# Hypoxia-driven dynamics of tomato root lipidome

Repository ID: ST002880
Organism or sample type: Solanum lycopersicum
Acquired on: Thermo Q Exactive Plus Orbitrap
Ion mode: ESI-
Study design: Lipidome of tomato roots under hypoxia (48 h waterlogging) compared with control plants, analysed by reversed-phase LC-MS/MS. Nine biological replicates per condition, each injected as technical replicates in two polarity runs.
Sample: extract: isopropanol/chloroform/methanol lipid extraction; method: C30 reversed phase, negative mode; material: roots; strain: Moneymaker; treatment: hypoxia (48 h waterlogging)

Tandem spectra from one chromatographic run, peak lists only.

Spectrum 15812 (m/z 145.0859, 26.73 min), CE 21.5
m/e        Abundance
115.919    100
100.932    39
101.059    14
83.049     13
145.086    13
99.080     12
116.919    10
101.932    4
99.924     4
116.927    4
122.857    2
107.035    1
52.964     1

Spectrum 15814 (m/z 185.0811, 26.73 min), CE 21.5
m/e        Abundance
156.894    100
140.899    62
141.091    35
185.081    30
125.096    8
138.890    7
139.888    6
141.054    4
127.888    4
123.080    4
97.065     4
169.208    3
141.904    2
133.081    2

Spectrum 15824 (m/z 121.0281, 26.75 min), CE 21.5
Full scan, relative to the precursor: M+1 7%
m/e        Abundance
121.028    100
70.176     18
94.028     6
105.382    2
93.443     2
85.555     2
64.467     2

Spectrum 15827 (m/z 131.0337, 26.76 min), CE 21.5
m/e        Abundance
69.935     100
87.044     79
113.925    33
85.064     32
131.034    31
99.924     13
105.124    11

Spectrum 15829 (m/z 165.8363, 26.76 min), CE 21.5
m/e        Abundance
165.836    100
122.060    4
79.113     3
140.987    3

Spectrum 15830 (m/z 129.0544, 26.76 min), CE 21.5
m/e        Abundance
85.028     100
129.054    43
101.023    36
61.987     30
99.924     24
73.974     19

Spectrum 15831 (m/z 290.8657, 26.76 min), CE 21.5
m/e        Abundance
258.875    100
164.888    11
71.089     8
112.984    6
290.865    5
206.045    2
78.956     2

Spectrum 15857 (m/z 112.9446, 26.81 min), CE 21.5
m/e        Abundance
68.994     100
59.049     2
69.992     2

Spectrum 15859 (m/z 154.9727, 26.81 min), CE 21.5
m/e        Abundance
112.984    100
60.986     29
68.994     18
58.990     12
111.080    5
111.044    5
154.972    4
83.049     4
101.037    3
87.007     2
96.959     2

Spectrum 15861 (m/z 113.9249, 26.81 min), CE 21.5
m/e        Abundance
68.994     100
69.998     86
113.925    30
59.049     5
97.930     4
57.033     3
84.044     2

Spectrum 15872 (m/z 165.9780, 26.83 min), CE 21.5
m/e        Abundance
165.978    100
122.060    2
63.022     1
83.876     1

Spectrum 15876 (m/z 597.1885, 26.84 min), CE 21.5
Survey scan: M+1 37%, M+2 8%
m/e        Abundance
158.974    100
115.919    48
100.932    16
112.984    14
159.161    5
313.743    4
52.997     4
140.149    4
66.001     3

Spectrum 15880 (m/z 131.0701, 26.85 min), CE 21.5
m/e        Abundance
87.044     100
131.070    82
113.925    42
85.064     33
99.924     22
69.033     12
84.027     11

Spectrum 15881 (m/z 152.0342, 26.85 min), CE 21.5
m/e        Abundance
152.034    100
108.044    9
71.035     9
71.039     7
91.930     5
86.931     3
114.069    3

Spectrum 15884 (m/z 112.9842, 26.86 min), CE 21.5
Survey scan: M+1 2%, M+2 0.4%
m/e        Abundance
68.994     100
112.984    9
59.049     2

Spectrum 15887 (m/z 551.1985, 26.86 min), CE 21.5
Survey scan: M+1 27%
m/e        Abundance
112.984    100
68.994     9
215.768    1

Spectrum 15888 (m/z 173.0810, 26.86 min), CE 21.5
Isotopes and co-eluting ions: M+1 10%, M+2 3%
m/e        Abundance
173.081    100
111.080    54
129.878    13
70.891     11
59.012     6
129.091    5
127.111    4
155.070    3
129.055    3
116.927    3
62.925     2
91.879     2

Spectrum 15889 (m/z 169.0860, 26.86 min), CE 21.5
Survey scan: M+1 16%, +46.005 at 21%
m/e        Abundance
125.096    100
169.086    38
70.895     18
97.064     8
71.049     7
125.059    6
134.864    5
134.895    3
84.899     3
156.059    3

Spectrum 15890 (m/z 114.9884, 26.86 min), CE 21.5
m/e        Abundance
68.994     100
99.924     96
97.930     25
71.012     8
114.989    7
71.048     6

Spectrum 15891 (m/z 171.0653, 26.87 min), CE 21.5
m/e        Abundance
127.075    100
171.066    57
71.001     37
112.984    16
127.111    12
109.065    11
153.091    9
156.001    9
76.955     9
58.963     7
142.135    7

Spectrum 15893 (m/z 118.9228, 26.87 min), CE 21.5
m/e        Abundance
118.923    100
100.924    16

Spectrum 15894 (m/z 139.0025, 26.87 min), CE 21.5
m/e        Abundance
139.004    100
111.007    100
96.958     53

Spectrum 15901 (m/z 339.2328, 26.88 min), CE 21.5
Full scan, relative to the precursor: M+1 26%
m/e        Abundance
339.233    100
163.111    4

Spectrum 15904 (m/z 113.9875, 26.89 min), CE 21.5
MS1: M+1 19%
m/e        Abundance
68.994     100
69.998     80
113.988    18
59.049     5
97.930     4
57.033     4

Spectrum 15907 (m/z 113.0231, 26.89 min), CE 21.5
m/e        Abundance
68.994     100
59.049     2
70.724     1

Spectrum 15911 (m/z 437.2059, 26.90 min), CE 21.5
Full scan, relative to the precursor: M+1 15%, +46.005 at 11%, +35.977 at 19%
m/e        Abundance
112.984    100
68.994     6
83.950     4
110.068    4
55.051     4

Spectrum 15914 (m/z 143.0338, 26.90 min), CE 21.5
m/e        Abundance
113.925    100
143.034    35
99.044     29
51.969     22

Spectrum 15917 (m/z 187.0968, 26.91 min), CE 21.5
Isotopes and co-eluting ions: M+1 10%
m/e        Abundance
187.097    100
125.096    49
159.893    21
158.892    16
143.898    14
142.897    10
126.099    3
99.924     3
143.070    2
169.086    2
115.919    2
59.012     2
100.932    1
125.059    1
140.886    1
57.974     1
115.038    1
144.921    1
87.111     1
77.085     1

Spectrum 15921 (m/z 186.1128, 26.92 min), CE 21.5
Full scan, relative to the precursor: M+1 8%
m/e        Abundance
186.113    100
125.096    72
158.892    22
142.897    11
139.888    4
141.904    4
57.974     3
143.070    3
127.888    3
143.107    2
169.086    2
139.074    2

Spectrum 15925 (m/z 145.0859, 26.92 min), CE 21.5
m/e        Abundance
115.919    100
100.932    36
101.059    20
83.049     18
145.086    15
99.080     9
116.919    8
116.927    5
99.924     4
101.932    3
52.998     2
74.057     2

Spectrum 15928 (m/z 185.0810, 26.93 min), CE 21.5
m/e        Abundance
156.894    100
140.899    64
141.091    55
185.081    40
125.095    20
138.889    12
139.888    6
141.904    6
97.065     5
123.081    4
132.944    4
96.869     4
59.012     3

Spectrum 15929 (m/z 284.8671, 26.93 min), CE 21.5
m/e        Abundance
252.877    100
112.984    11
158.890    9
252.903    6
284.866    5
195.198    3
142.814    3
123.091    3

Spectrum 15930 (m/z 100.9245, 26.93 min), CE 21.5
m/e        Abundance
100.925    100
96.092     3

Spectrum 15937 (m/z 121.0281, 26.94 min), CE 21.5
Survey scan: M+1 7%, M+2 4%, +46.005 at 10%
m/e        Abundance
121.028    100
94.028     3
110.075    2
100.092    2
66.070     2

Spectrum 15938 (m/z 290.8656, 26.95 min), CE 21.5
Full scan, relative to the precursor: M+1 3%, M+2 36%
m/e        Abundance
258.876    100
164.888    11
112.984    6
258.848    3
66.035     2
120.091    2

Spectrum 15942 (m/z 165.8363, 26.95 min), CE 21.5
m/e        Abundance
165.836    100
116.927    3
149.008    2
122.060    2
128.005    2

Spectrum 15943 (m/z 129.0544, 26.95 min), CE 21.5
m/e        Abundance
70.070     100
85.028     65
61.987     20
101.023    19
129.054    15

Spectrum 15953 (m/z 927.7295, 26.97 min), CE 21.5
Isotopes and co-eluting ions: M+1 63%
m/e        Abundance
441.664    100
468.228    97
325.314    89
270.097    88
135.867    81
226.206    81

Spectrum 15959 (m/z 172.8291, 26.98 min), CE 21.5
m/e        Abundance
172.830    100
111.080    44
129.878    13
59.012     5
129.091    4
129.054    3
112.985    3
76.957     2
156.894    2
127.111    2
145.034    2
128.879    2
78.953     2

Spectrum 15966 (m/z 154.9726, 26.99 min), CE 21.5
m/e        Abundance
112.984    100
60.986     27
68.994     18
58.990     12
69.992     7
154.973    4
110.983    3
101.037    2
111.080    2
87.007     2
111.044    2
